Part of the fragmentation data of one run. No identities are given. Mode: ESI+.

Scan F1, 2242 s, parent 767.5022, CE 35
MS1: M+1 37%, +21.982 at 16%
749.314 : 100 | 750.352 : 30 | 739.314 : 8 | 654.305 : 7 | 731.395 : 6 | 636.275 : 4 | 722.430 : 3 | 609.164 : 3 | 723.322 : 3 | 721.544 : 2

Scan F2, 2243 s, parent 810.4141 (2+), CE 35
736.625 : 100 | 679.860 : 29 | 680.537 : 24 | 1164.450 : 21 | 737.561 : 14 | 801.758 : 12 | 1165.542 : 12 | 787.898 : 10 | 723.089 : 9 | 1065.436 : 8

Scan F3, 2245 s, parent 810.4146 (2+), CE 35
737.095 : 100 | 736.319 : 78 | 679.771 : 50 | 680.414 : 37 | 1164.457 : 31 | 801.702 : 24 | 666.065 : 22 | 1165.555 : 16 | 681.140 : 15 | 722.323 : 14

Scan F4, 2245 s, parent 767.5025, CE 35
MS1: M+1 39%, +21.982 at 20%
749.324 : 100 | 654.254 : 7 | 739.403 : 6 | 731.435 : 5 | 722.268 : 5 | 636.383 : 4 | 609.246 : 2 | 721.222 : 2

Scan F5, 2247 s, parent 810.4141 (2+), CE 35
737.142 : 100 | 736.358 : 95 | 680.523 : 55 | 679.800 : 47 | 1164.468 : 30 | 788.033 : 27 | 801.762 : 23 | 1165.463 : 19 | 723.175 : 14 | 666.476 : 13

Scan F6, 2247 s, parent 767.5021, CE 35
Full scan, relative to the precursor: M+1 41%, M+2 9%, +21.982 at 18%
749.369 : 100 | 654.315 : 6 | 731.410 : 6 | 739.414 : 5 | 636.330 : 4 | 722.316 : 3 | 721.530 : 2 | 609.295 : 2

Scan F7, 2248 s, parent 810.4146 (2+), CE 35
736.331 : 100 | 680.059 : 82 | 736.949 : 62 | 1164.465 : 36 | 788.040 : 28 | 737.588 : 27 | 801.809 : 25 | 722.609 : 21 | 681.074 : 21 | 1165.499 : 20

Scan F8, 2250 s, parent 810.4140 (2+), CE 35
736.432 : 100 | 737.120 : 61 | 680.516 : 44 | 679.786 : 40 | 1164.483 : 26 | 1165.544 : 19 | 722.670 : 18 | 801.745 : 16 | 787.891 : 15 | 1221.518 : 13

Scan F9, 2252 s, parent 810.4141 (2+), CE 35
736.591 : 100 | 680.088 : 49 | 1164.425 : 19 | 737.499 : 19 | 788.097 : 16 | 1165.494 : 14 | 666.115 : 13 | 681.095 : 11 | 802.012 : 10 | 1221.506 : 9

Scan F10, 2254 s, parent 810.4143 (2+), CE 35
736.354 : 100 | 736.955 : 60 | 679.817 : 47 | 680.569 : 44 | 1164.481 : 30 | 737.559 : 30 | 801.876 : 25 | 788.064 : 25 | 666.041 : 22 | 722.628 : 19

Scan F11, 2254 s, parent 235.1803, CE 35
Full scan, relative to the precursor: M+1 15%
86.078 : 100 | 166.065 : 62 | 87.108 : 53 | 151.054 : 8

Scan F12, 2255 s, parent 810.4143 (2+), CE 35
736.554 : 100 | 680.519 : 35 | 679.810 : 30 | 737.548 : 21 | 1164.411 : 20 | 801.766 : 16 | 722.638 : 14 | 1165.514 : 14 | 787.902 : 12 | 1065.450 : 8

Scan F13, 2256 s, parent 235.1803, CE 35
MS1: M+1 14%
86.052 : 100 | 166.060 : 6 | 87.046 : 6

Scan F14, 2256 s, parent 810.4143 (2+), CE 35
737.021 : 100 | 680.131 : 76 | 736.322 : 55 | 801.841 : 47 | 802.600 : 34 | 788.216 : 22 | 1164.469 : 22 | 1165.508 : 22 | 722.711 : 18 | 680.989 : 16

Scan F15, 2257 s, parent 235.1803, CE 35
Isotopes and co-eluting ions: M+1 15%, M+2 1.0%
86.083 : 100 | 87.103 : 7 | 166.090 : 6

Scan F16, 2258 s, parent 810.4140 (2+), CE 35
737.033 : 100 | 736.306 : 79 | 680.026 : 79 | 801.799 : 41 | 1164.418 : 30 | 788.045 : 24 | 722.630 : 20 | 666.113 : 18 | 1165.473 : 18 | 681.055 : 16

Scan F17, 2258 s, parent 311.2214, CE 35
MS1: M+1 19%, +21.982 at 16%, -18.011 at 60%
293.181 : 100 | 275.265 : 21 | 171.044 : 10 | 223.100 : 9 | 283.088 : 3 | 253.062 : 2

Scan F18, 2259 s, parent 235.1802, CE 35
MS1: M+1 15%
86.020 : 100 | 166.092 : 6 | 87.043 : 6

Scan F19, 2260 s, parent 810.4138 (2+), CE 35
737.127 : 100 | 736.409 : 100 | 801.929 : 64 | 679.862 : 49 | 680.575 : 46 | 1164.486 : 33 | 1165.499 : 19 | 666.563 : 16 | 788.603 : 16 | 787.820 : 16

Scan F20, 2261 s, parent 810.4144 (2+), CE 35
736.368 : 100 | 737.149 : 89 | 680.531 : 46 | 679.837 : 36 | 1164.395 : 29 | 788.068 : 23 | 801.829 : 23 | 666.074 : 22 | 722.576 : 20 | 1165.521 : 16

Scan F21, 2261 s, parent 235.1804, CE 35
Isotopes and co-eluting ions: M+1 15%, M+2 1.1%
86.055 : 100 | 87.142 : 5 | 166.044 : 5

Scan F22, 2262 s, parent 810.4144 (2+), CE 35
736.605 : 100 | 680.057 : 47 | 801.929 : 33 | 1164.445 : 21 | 737.503 : 21 | 1165.498 : 14 | 666.129 : 13 | 681.054 : 13 | 722.409 : 9 | 787.917 : 9

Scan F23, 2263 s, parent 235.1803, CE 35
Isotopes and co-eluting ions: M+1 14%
86.051 : 100 | 87.075 : 6 | 166.122 : 5

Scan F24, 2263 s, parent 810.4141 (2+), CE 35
736.620 : 100 | 680.520 : 30 | 801.743 : 26 | 679.811 : 26 | 737.670 : 19 | 1164.498 : 16 | 788.060 : 15 | 1165.553 : 12 | 666.098 : 11 | 802.523 : 9

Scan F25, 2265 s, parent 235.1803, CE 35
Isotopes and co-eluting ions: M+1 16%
86.032 : 100 | 87.104 : 6 | 166.162 : 6

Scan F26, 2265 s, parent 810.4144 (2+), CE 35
736.556 : 100 | 680.081 : 58 | 801.830 : 30 | 737.660 : 24 | 1164.399 : 20 | 788.070 : 17 | 666.084 : 12 | 1165.459 : 12 | 723.091 : 8 | 1065.358 : 8

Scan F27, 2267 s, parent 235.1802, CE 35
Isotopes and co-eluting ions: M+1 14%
86.065 : 100 | 166.135 : 7 | 87.040 : 6

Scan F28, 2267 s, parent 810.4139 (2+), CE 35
737.053 : 100 | 736.358 : 96 | 680.607 : 58 | 679.775 : 46 | 801.764 : 42 | 1164.464 : 31 | 788.112 : 29 | 666.071 : 22 | 1165.552 : 18 | 802.562 : 16

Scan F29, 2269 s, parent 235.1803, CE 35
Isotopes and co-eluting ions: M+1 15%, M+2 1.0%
86.038 : 100 | 166.072 : 7 | 87.100 : 6

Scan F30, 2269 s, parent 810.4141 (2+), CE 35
736.298 : 100 | 680.043 : 85 | 736.920 : 84 | 801.911 : 55 | 1164.471 : 35 | 737.566 : 35 | 788.111 : 28 | 722.672 : 27 | 1165.462 : 19 | 666.450 : 15

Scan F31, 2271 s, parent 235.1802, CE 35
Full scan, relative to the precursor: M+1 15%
86.023 : 100 | 87.028 : 6 | 166.099 : 5

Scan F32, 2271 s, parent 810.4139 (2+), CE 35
736.764 : 100 | 680.585 : 46 | 801.841 : 34 | 802.520 : 33 | 679.811 : 25 | 737.520 : 20 | 1165.503 : 18 | 1164.439 : 16 | 722.768 : 15 | 666.181 : 14

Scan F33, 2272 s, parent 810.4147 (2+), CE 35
736.361 : 100 | 680.097 : 87 | 737.055 : 83 | 788.130 : 31 | 1164.483 : 29 | 801.812 : 23 | 1165.514 : 20 | 1065.409 : 15 | 681.089 : 14 | 665.826 : 13

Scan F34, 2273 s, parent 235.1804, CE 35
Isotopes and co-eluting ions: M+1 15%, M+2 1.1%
86.069 : 100 | 87.096 : 6 | 166.025 : 6

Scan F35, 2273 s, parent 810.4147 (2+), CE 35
736.754 : 100 | 680.277 : 67 | 802.519 : 40 | 801.833 : 22 | 1165.482 : 20 | 737.541 : 20 | 666.180 : 15 | 722.767 : 14 | 1164.470 : 12 | 788.248 : 12

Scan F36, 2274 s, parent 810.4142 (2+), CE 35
736.572 : 100 | 680.024 : 52 | 1164.467 : 21 | 737.533 : 21 | 722.697 : 19 | 666.047 : 15 | 788.060 : 15 | 801.700 : 13 | 1165.518 : 13 | 681.012 : 11

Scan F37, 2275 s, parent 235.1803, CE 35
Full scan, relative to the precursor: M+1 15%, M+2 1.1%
86.042 : 100 | 87.086 : 7 | 166.074 : 5

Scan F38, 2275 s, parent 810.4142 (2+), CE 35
737.113 : 100 | 680.550 : 56 | 736.437 : 43 | 802.561 : 41 | 801.773 : 23 | 1165.453 : 22 | 679.759 : 20 | 666.155 : 18 | 1164.485 : 17 | 788.218 : 16

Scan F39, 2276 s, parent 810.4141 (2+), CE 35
736.412 : 100 | 737.061 : 90 | 679.848 : 49 | 680.545 : 46 | 1164.513 : 33 | 788.111 : 26 | 801.748 : 24 | 722.697 : 23 | 666.119 : 22 | 1165.556 : 20

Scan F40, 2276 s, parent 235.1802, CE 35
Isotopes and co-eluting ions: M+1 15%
86.055 : 100 | 166.075 : 6

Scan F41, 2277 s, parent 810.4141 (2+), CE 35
736.667 : 100 | 680.522 : 43 | 802.509 : 37 | 801.767 : 28 | 679.792 : 26 | 737.462 : 24 | 1164.459 : 17 | 1165.471 : 17 | 666.146 : 17 | 788.669 : 15

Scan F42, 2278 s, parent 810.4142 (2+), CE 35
736.398 : 100 | 737.045 : 94 | 680.510 : 59 | 679.783 : 49 | 1164.466 : 32 | 788.090 : 28 | 801.752 : 26 | 1165.482 : 21 | 666.035 : 21 | 1065.372 : 15

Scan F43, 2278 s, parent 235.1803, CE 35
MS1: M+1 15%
86.045 : 100 | 166.126 : 6 | 87.057 : 6

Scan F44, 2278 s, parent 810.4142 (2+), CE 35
736.711 : 100 | 680.178 : 58 | 802.197 : 49 | 737.582 : 25 | 1165.557 : 18 | 788.533 : 15 | 1164.525 : 15 | 722.735 : 14 | 666.163 : 12 | 801.591 : 9

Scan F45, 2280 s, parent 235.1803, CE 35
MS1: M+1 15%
86.018 : 100 | 87.057 : 7 | 166.134 : 6

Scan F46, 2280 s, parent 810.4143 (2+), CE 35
736.702 : 100 | 680.196 : 53 | 802.463 : 44 | 737.484 : 29 | 801.851 : 19 | 1165.490 : 18 | 681.013 : 14 | 722.721 : 13 | 1164.405 : 12 | 788.171 : 11

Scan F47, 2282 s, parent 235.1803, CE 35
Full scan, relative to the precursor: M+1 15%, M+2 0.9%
86.071 : 100 | 87.109 : 6 | 166.156 : 6

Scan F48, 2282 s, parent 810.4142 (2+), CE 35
736.563 : 100 | 680.535 : 33 | 801.834 : 27 | 679.822 : 27 | 737.559 : 26 | 1164.469 : 19 | 1165.545 : 14 | 788.498 : 11 | 722.656 : 10 | 787.820 : 10

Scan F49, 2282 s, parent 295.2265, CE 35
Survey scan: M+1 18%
277.170 : 100 | 171.151 : 4 | 259.216 : 3 | 241.150 : 2 | 211.258 : 2

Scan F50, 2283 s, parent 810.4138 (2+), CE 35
737.126 : 100 | 736.354 : 98 | 679.848 : 54 | 680.546 : 41 | 1164.401 : 32 | 788.002 : 24 | 722.598 : 20 | 801.696 : 20 | 1165.448 : 19 | 666.572 : 16

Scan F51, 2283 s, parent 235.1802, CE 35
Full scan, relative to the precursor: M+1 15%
86.032 : 100 | 87.137 : 6 | 166.139 : 5

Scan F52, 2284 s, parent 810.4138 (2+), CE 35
736.570 : 100 | 801.914 : 32 | 679.814 : 30 | 680.491 : 29 | 737.534 : 23 | 1164.427 : 17 | 788.100 : 15 | 722.692 : 12 | 666.109 : 12 | 1165.511 : 11

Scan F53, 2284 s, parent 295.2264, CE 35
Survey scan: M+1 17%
277.173 : 100 | 171.133 : 4 | 259.267 : 4 | 211.074 : 2 | 241.217 : 2 | 225.039 : 2

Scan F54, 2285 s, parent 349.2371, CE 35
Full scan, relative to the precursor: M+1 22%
275.207 : 100 | 293.187 : 33 | 276.214 : 14 | 257.197 : 10 | 294.276 : 4 | 177.076 : 3 | 239.158 : 3

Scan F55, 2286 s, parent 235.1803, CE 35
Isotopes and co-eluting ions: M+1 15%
86.067 : 100 | 87.104 : 5 | 166.096 : 5

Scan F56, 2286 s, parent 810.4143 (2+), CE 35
736.777 : 100 | 802.328 : 70 | 680.225 : 64 | 737.476 : 41 | 1165.467 : 23 | 681.022 : 19 | 788.585 : 18 | 722.731 : 16 | 666.234 : 15 | 1164.410 : 12

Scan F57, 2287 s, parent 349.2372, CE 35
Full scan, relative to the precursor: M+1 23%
275.214 : 100 | 293.219 : 32 | 276.290 : 15 | 257.188 : 11 | 294.225 : 5 | 177.094 : 4 | 239.237 : 3 | 331.162 : 3 | 159.115 : 3 | 258.163 : 2

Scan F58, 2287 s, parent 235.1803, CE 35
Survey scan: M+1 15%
86.052 : 100 | 87.040 : 6 | 166.135 : 5

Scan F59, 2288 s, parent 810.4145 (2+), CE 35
737.011 : 100 | 736.366 : 60 | 801.820 : 53 | 680.593 : 53 | 679.876 : 43 | 802.509 : 32 | 1164.484 : 26 | 788.136 : 21 | 1165.468 : 21 | 666.581 : 15

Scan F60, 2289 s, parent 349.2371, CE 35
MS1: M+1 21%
275.182 : 100 | 293.207 : 34 | 276.183 : 16 | 257.190 : 10 | 294.227 : 6 | 177.187 : 4 | 239.163 : 4 | 331.198 : 3 | 159.132 : 3

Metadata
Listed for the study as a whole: Jatropha curcas, blank sample
Instrument: LTQ-Orbitrap XL (Thermo Fisher Scientific)
Run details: organism: Jatropha curcas; tissue: fruit; isolate: KDRI2022_SE15_JC0001; dev stage: stage 1 (female flower-buds)
Data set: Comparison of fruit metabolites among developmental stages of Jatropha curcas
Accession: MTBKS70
